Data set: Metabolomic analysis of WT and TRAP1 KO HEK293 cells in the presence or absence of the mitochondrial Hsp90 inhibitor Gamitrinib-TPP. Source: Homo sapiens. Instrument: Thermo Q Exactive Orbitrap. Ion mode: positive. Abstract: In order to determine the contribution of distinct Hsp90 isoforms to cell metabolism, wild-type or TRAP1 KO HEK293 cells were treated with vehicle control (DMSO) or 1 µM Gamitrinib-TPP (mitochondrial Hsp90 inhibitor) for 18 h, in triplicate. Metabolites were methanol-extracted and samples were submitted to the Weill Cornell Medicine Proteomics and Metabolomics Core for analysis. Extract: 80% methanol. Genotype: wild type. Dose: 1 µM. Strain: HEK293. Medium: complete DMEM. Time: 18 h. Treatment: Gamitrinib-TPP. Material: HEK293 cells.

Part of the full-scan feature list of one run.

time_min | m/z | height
2.01 | 572.364 | 1.2e5
2.01 | 806.568 | 6.0e4
2.01 | 794.604 | 5.1e4
2.01 | 576.410 | 3.9e4
2.01 | 616.390 | 3.6e4
2.01 | 325.201 | 3.2e4
2.01 | 512.416 | 3.1e4
2.01 | 558.348 | 2.7e4
2.01 | 832.583 | 2.6e4
2.01 | 674.432 | 2.5e4
2.01 | 482.405 | 2.3e4
2.01 | 644.494 | 2.2e4
2.01 | 480.191 | 2.0e4
2.01 | 89.059 | 1.7e4
2.03 | 786.600 | 2.7e5
2.03 | 103.075 | 1.2e5
2.03 | 310.259 | 1.2e5
2.03 | 514.322 | 9.1e4
2.03 | 414.306 | 7.9e4
2.03 | 810.598 | 7.7e4
2.03 | 450.378 | 7.0e4
2.03 | 455.334 | 6.7e4
2.03 | 343.212 | 4.9e4
2.03 | 532.384 | 3.7e4
2.03 | 750.542 | 3.6e4
2.03 | 152.071 | 3.4e4
2.03 | 405.224 | 3.2e4
2.03 | 488.358 | 3.0e4
2.03 | 554.175 | 2.8e4
2.03 | 381.298 | 2.7e4
2.03 | 614.483 | 2.6e4
2.03 | 570.457 | 2.5e4
2.03 | 444.332 | 2.5e4
2.03 | 833.587 | 2.4e4
2.03 | 658.510 | 2.3e4
2.03 | 395.277 | 2.2e4
2.03 | 526.432 | 2.1e4
2.03 | 752.517 | 2.0e4
2.05 | 473.264 | 2.6e5
2.05 | 470.296 | 2.6e5
